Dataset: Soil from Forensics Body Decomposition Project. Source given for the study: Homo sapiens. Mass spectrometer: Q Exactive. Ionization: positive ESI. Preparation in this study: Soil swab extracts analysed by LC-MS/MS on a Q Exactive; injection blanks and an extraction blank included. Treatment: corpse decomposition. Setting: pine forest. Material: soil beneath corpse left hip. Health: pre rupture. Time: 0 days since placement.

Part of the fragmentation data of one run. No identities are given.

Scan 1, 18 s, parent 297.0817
strong (>30%): 281.0511 283.0298 284.0300
medium (5-30%): 91.0588 97.1023 114.9627 225.0454 267.0024 282.0564 285.0311
weak (<5%): 83.0865 95.0866 265.0198

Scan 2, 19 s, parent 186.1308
strong (>30%): 79.0215 88.0221 93.0371 163.1149
medium (5-30%): 75.0273 81.0015 81.0711 83.0863 95.0165 107.0538 145.1040 164.1189
weak (<5%): 77.0063 85.0298 86.0610 87.0644 94.0377 95.0869 96.9961 99.0452 121.0691 123.0814 127.0401 127.0945 130.1237 170.0592 181.1273

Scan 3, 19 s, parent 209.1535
strong (>30%): 209.1534
medium (5-30%): 86.0612 86.0979 95.0869 153.0925
weak (<5%): 79.0553 81.0710 83.0868 93.0708 98.0612 99.0455 105.0346 105.0710 107.0867 109.0659 109.1021 114.1375 119.0865 123.0814 125.0607 135.0818 139.0772 142.0617 149.0971 149.1345 165.0926 181.0992 181.1602

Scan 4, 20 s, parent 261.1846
strong (>30%): 120.0822 149.0247 179.1078 205.1246
medium (5-30%): 89.9103 91.9265 96.1044 104.0490 124.0046 131.0504 203.0502

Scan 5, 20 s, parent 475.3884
strong (>30%): 223.0636
medium (5-30%): 91.0588 167.0574 171.0152 224.0676 225.0630 241.0773
weak (<5%): 149.0461 179.9776 225.0827 345.7545 378.0717 386.8034

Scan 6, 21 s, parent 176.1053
strong (>30%): 88.0221 134.0730 135.0793 149.0256 176.1080
medium (5-30%): 82.0539 83.0614 94.0540 95.0618 108.0693 121.0660 130.0329 149.0965 161.0838
weak (<5%): 105.0708

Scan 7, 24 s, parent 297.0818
strong (>30%): 283.0295
medium (5-30%): 91.0586 97.1022 114.9626 225.0448 267.0031 281.0555 282.0543 283.0014 284.0360 285.0350
weak (<5%): 75.8766 79.0038 83.0865 171.8132

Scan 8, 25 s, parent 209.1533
strong (>30%): 209.1534
medium (5-30%): 95.0870 109.1025 153.0932
weak (<5%): 81.0711 86.0613 86.0973 93.0709 98.0614 105.0349 107.0866 111.0816 119.0868 121.1023 123.0464 123.0814 123.1188 135.0818 142.0623 149.0974 163.1502 165.1057 190.8789 193.1243

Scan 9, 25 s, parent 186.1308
strong (>30%): 79.0215 88.0220 93.0371 95.0162 163.1147
medium (5-30%): 75.0272 77.0064 83.0868 107.0534 145.1058 164.1184
weak (<5%): 76.9352 81.0015 81.0709 86.0613 102.9164 121.0687 127.0948 167.0575 181.1263

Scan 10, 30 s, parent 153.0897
strong (>30%): 109.9589 131.9613 149.9718
medium (5-30%): 108.9613 130.9629 148.9734
weak (<5%): 84.9602 100.0246 102.0222 109.9891 111.0443 113.9638 119.9510 125.0599 129.0220 130.0168 130.9823 131.0190 147.0327

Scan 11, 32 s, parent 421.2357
strong (>30%): 146.9816 421.2326
medium (5-30%): 203.0472 221.0549 321.1435 322.1468 399.1526 417.1624
weak (<5%): 84.9607 86.0975 87.0451 89.0603 105.0348 109.1022 120.0454 120.0820 121.0296 133.0869 135.0819 141.0900 147.9861 149.0249 232.9308 341.2684 377.1353 400.1590 415.1512 416.1537

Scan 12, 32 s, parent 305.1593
strong (>30%): 305.1570
medium (5-30%): 84.9602 121.0286 210.9502 213.0550
weak (<5%): 81.0710 83.0867 85.0294 86.0977 87.0450 91.0556 95.0868 105.0712 107.0864 109.1021 111.0449 111.1182 125.0972 135.0819 149.0242 182.9576 200.9688 228.9608 243.0397 245.0720 253.8816 254.9445 272.9547

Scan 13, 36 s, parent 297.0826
strong (>30%): 283.0299 284.0359
medium (5-30%): 84.9610 87.0455 89.0611 91.0580 225.0424 266.9987 281.0560 285.0332
weak (<5%): 81.0711 83.0503 83.0866 95.0866 97.0659 97.1019 105.0710 109.1024 141.9604 159.9706 200.9203 227.0245 228.9165 256.9105 268.0022 279.2376 282.0549 286.0111

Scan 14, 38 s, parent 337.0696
strong (>30%): 136.0773 299.0644
medium (5-30%): 81.0710 83.0864 84.9608 95.0863 211.2332 244.2775 244.8882 299.2541 315.8892

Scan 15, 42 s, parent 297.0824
strong (>30%): 266.9987 283.0298 284.0307
medium (5-30%): 84.9610 87.0445 91.0579 225.0428 256.9117 265.0211 268.0038 281.0501 282.0563 285.0300
weak (<5%): 81.0709 83.0867 89.0608 93.0711 97.1025 113.9646 119.0873 159.9709 218.9320 226.0474 228.9157 232.9298 273.1015 274.9212 279.2345

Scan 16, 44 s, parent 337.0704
strong (>30%): 136.0774 299.0655
medium (5-30%): 84.9608 95.0870 97.1026 185.0803 297.0987 310.8614 315.8849 316.0615

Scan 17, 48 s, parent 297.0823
strong (>30%): 283.0301 284.0302
medium (5-30%): 84.9610 87.0454 91.0579 118.0664 136.0635 225.0461 256.9105 266.9984 268.0045 281.0504 282.0570 285.0327
weak (<5%): 83.0868 85.0659 89.0606 95.0866 99.0450 109.1024 114.9622 161.0611 167.0559 200.9214 251.1209 265.0214 274.9221

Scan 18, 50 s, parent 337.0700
strong (>30%): 136.0773
medium (5-30%): 121.1026 131.8221 142.1351 185.0813 299.0642 308.0507

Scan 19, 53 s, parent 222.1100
strong (>30%): 119.0493 155.9746 177.9562 178.1224 200.9721 222.1122
medium (5-30%): 84.9610 89.0610 91.0555 93.0713 120.0810 121.0662 135.0441 137.9660 149.0233 153.9609 156.9823 163.0390 163.0770 165.0546 166.0884 174.9936 176.9835 179.1285 199.9970 205.1255 207.0348 209.0157

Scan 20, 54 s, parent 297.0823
strong (>30%): 136.0617 283.0297
medium (5-30%): 87.0454 91.0579 118.0658 164.0929 225.0455 256.9128 266.9987 268.0043 281.0507 282.0562 283.0016 284.0308 285.0340
weak (<5%): 84.9610 89.0607 95.0867 114.9626 141.9599 159.9705 167.0554 200.9193 218.9305 228.9153 246.8863 265.0215 274.9216

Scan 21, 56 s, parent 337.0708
strong (>30%): 136.0757
medium (5-30%): 91.8722 114.0923 129.0182 185.0797 297.0989 299.0647 314.8800 315.8910 316.0587

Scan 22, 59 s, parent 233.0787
strong (>30%): 84.9602 113.9638 131.9743 207.0542 233.0818
medium (5-30%): 88.0226 99.9876 117.9991 139.9839 158.9296 163.0297 174.1296 176.9406 179.1094 189.0464 192.9991 194.9444 204.9368 210.9524 211.9306 211.9453 211.9876 212.0425 212.9540 222.9459 224.9015 228.9641 229.0308

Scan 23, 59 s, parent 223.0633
strong (>30%): 155.9746 177.9562 200.9719 223.0666
medium (5-30%): 89.0611 91.0587 93.0712 111.0817 113.9653 119.0494 120.0818 121.0663 132.9601 135.0458 137.9659 141.9603 149.0231 153.9607 156.9834 163.0408 165.0547 174.9932 176.9833 178.1228 199.9991 201.9760 207.0348 209.0146

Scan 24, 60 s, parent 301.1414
strong (>30%): 86.0970 257.0862 280.1025 301.1451
medium (5-30%): 84.9610 89.0611 94.0665 116.0718 116.9677 133.0872 138.0910 156.1036 158.1196 183.0158 185.1669 189.1260 199.1833 213.1611 233.1074 251.1201 255.0948 278.8992 283.1783 285.0122
weak (<5%): 120.0821 177.1129 181.0870 279.1093

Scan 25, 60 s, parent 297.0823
strong (>30%): 136.0617 283.0298
medium (5-30%): 87.0454 91.0578 118.0666 164.0930 225.0435 256.9125 266.9991 268.0040 281.0558 282.0568 283.0018 284.0301 285.0336
weak (<5%): 84.9608 114.9624 167.0559 228.9148 239.0889 265.0210 274.8834 274.9219

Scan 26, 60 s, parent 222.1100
strong (>30%): 119.0493 155.9746 177.9562 178.1224 200.9752 222.1122
medium (5-30%): 84.9610 89.0610 91.0556 93.0712 113.9650 135.0442 137.9658 149.0233 153.9612 156.9830 163.0387 163.0771 165.0544 174.9952 176.9834 179.1279 199.9997 207.0355 209.0144
weak (<5%): 120.0533 121.0661 163.1131

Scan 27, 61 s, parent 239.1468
strong (>30%): 89.0602 133.0859 194.9433 217.9592
medium (5-30%): 81.0710 83.0869 84.9602 95.0870 105.0350 109.1028 163.0775 177.1145 181.1243 195.1249 195.1406 216.0550 216.8941 218.9324 225.0460
weak (<5%): 135.0822 151.0978 153.0925 192.9496 193.9498 200.9209 212.9556 215.9671 223.0661

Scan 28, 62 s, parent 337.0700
strong (>30%): 136.0756
medium (5-30%): 81.0709 91.8813 107.0864 114.0926 139.0746 147.0440 185.0804 198.7721 221.0985 297.0991 299.0656 314.8808 315.8912 321.3165

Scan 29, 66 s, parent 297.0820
strong (>30%): 283.0297 284.0306
medium (5-30%): 87.0453 91.0578 118.0667 136.0619 225.0465 266.9984 281.0560 282.0569 283.0015 285.0330
weak (<5%): 81.0711 83.0869 84.9608 87.0402 109.1024 114.9628 121.1026 136.0770 141.9598 159.9707 161.0608 228.9166 256.9113 265.0243 268.0014 274.9207

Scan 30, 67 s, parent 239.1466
strong (>30%): 89.0602 133.0859 194.9433 217.9593
medium (5-30%): 84.9602 95.0869 105.0351 107.0870 109.1027 111.0817 163.0773 176.9351 192.9510 193.9470 195.1247 195.1404 200.9185 212.9575 216.8942 216.9663 218.9332 225.0462 228.9168 239.1506
weak (<5%): 83.0865 181.0503 215.9668 216.9178

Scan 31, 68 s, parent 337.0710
strong (>30%): 136.0757
medium (5-30%): 110.1203 121.1299 137.0810 139.0739 185.0810 299.0659 303.0644 314.8786
weak (<5%): 95.0864

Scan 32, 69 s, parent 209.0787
strong (>30%): 84.9604 149.0597 177.0546 186.9680 192.1046 200.9216 203.9382 209.0823
medium (5-30%): 86.0613 86.0977 87.0454 93.0714 95.0870 105.0351 105.0712 107.0871 109.1028 121.1030 123.0820 135.0822 137.0613 148.9787 151.0407 185.9277 186.9377 187.0092 190.9369 191.0700

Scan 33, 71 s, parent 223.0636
strong (>30%): 155.9746 177.9562 200.9721 223.0669
medium (5-30%): 84.9609 89.0611 91.0588 93.0703 113.9654 119.0508 121.0664 132.9605 135.0457 149.0252 153.9611 156.9839 159.9709 163.0411 165.0544 174.9953 176.9832 178.1251 179.1283 199.9998 200.9209 201.9763 207.0349 207.1402

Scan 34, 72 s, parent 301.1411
strong (>30%): 86.0978 158.1174 257.0907 280.1021 301.1407
medium (5-30%): 84.9609 89.0602 94.0663 116.9671 133.0874 138.0926 183.0160 199.1824 256.0939 278.8982 283.1786 285.0135
weak (<5%): 109.1021 183.0013 194.9424 197.0323 211.0476 212.9539 251.1194 255.0933 270.9751 278.1102 279.1100

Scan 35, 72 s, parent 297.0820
strong (>30%): 283.0296 284.0306
medium (5-30%): 87.0454 91.0578 118.0668 225.0466 228.9156 256.9113 266.9985 281.0503 285.0339
weak (<5%): 83.0869 84.9608 94.0663 114.9623 136.0767 138.0928 200.9209 229.0059 265.0194 268.0016 274.8837 274.9209 282.0542

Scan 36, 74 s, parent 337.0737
strong (>30%): 136.0756 337.0787
medium (5-30%): 185.0812 264.1362 299.0654
weak (<5%): 94.0664 122.0712 137.0805 158.0590 268.0406 329.8632

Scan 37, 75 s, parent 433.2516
strong (>30%): 118.0865 316.1750
medium (5-30%): 91.0588 229.0049 317.1793 433.2566
weak (<5%): 119.0913 172.0986 213.0098 214.9880 247.0145 344.9799 405.1678 428.5129

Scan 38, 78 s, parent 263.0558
strong (>30%): 120.0810 225.0461 263.0551
medium (5-30%): 81.0711 84.9606 121.1029 201.0915 209.1193 219.1765 223.0672 237.9129 238.0261
weak (<5%): 83.0865 95.0505 95.0868 97.1251 106.9741 165.0953

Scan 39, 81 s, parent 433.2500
strong (>30%): 118.0864 316.1751
medium (5-30%): 119.0911 229.0051 317.1778
weak (<5%): 91.0585 172.0991 405.1667

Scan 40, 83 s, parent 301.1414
strong (>30%): 158.1174 301.1458
medium (5-30%): 86.0978 89.0602 94.0665 116.9676 133.0874 138.0931 156.1039 257.0861 280.1019 283.1778
weak (<5%): 81.0711 84.9609 96.0821 141.1160 159.1215 177.1142 182.1189 183.0150 233.1089 255.0945 261.1878 271.0898 278.8994 279.1083 284.1857 285.0116

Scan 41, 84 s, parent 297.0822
strong (>30%): 283.0295
medium (5-30%): 87.0455 91.0579 118.0653 120.0822 136.0756 154.0884 225.0459 266.9985 268.0027 281.0556 283.0018 284.0302 285.0328
weak (<5%): 83.0867 84.9608 95.0868 108.0824 114.9624 121.0851 167.0911 200.9211 218.8918 228.9167 256.9124 265.0229 274.9216 282.0536

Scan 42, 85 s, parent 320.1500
strong (>30%): 136.0756
medium (5-30%): 94.0656 137.0793 299.0609 320.1461
weak (<5%): 175.1183 185.0806

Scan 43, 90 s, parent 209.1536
strong (>30%): 209.1572
medium (5-30%): 81.0713 84.9613 86.0617 87.0458 95.0872 105.0352 105.0719 109.1033 121.0668 135.0824 137.0615 145.0308 149.0620 151.0392 177.0574 185.9308 186.9682 190.9373 191.0734 192.1053 200.9220 203.9418
weak (<5%): 107.0871 118.0516 149.0985 150.0659 151.0771

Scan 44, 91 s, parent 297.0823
strong (>30%): 281.0556 283.0298 284.0307
medium (5-30%): 87.0454 91.0579 120.0821 121.0843 225.0456 266.9982 285.0324
weak (<5%): 81.0710 83.0865 84.0450 84.9608 87.0406 89.0606 109.0657 114.9626 167.0916 228.9168 239.0900 256.9112 265.0231 268.0039 274.9182 282.0556 283.0015

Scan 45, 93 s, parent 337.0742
strong (>30%): 337.0783
medium (5-30%): 120.0822 299.0663
weak (<5%): 145.0994 219.1529 297.0975 315.8902

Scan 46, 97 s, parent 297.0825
strong (>30%): 266.9987 283.0298 284.0306
medium (5-30%): 87.0454 91.0578 225.0463 256.9103 268.0038 281.0558 282.0567 283.0015 285.0329
weak (<5%): 81.0711 83.0866 84.9608 89.0607 95.0868 109.1024 114.9628 136.0628 136.0764 200.9204 232.9302 246.9277 252.9217 273.1010 274.8834 274.9194

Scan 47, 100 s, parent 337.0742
strong (>30%): 337.0779
medium (5-30%): 177.0572 299.0663
weak (<5%): 86.0001 93.0710 111.9397 120.0819 314.8813

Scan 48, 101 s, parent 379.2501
strong (>30%): 209.0478 293.1411
medium (5-30%): 210.0516 294.1471 379.2515
weak (<5%): 79.1112 84.9613 94.0737 174.8011 202.8259

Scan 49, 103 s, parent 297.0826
strong (>30%): 283.0351 284.0308
medium (5-30%): 84.9606 87.0446 91.0578 225.0457 266.9989 268.0003 281.0505 282.0551 283.0020 285.0335
weak (<5%): 89.0610 97.1025 114.9622 135.0820 154.0889 161.0610 167.0558 176.9384 195.1241 228.9169 245.8893 246.8878 251.1201 256.9113 265.0237 274.9217

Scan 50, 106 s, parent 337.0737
strong (>30%): 337.0784
medium (5-30%): 86.0976 95.0868 296.1552 299.0656
weak (<5%): 92.0019 109.1021 120.0814 155.8655 232.9279 290.0944 297.0959 315.8888

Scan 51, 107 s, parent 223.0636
strong (>30%): 155.9746 176.9807 177.9564 200.9722 223.0669
medium (5-30%): 79.0556 89.0611 93.0703 113.9640 119.0508 121.0662 131.9759 135.0456 137.9661 141.9586 149.0233 156.9838 159.9715 163.0411 163.0756 165.0570 174.9951 178.1225 179.1289 199.9972 200.9224 201.9769 207.0349
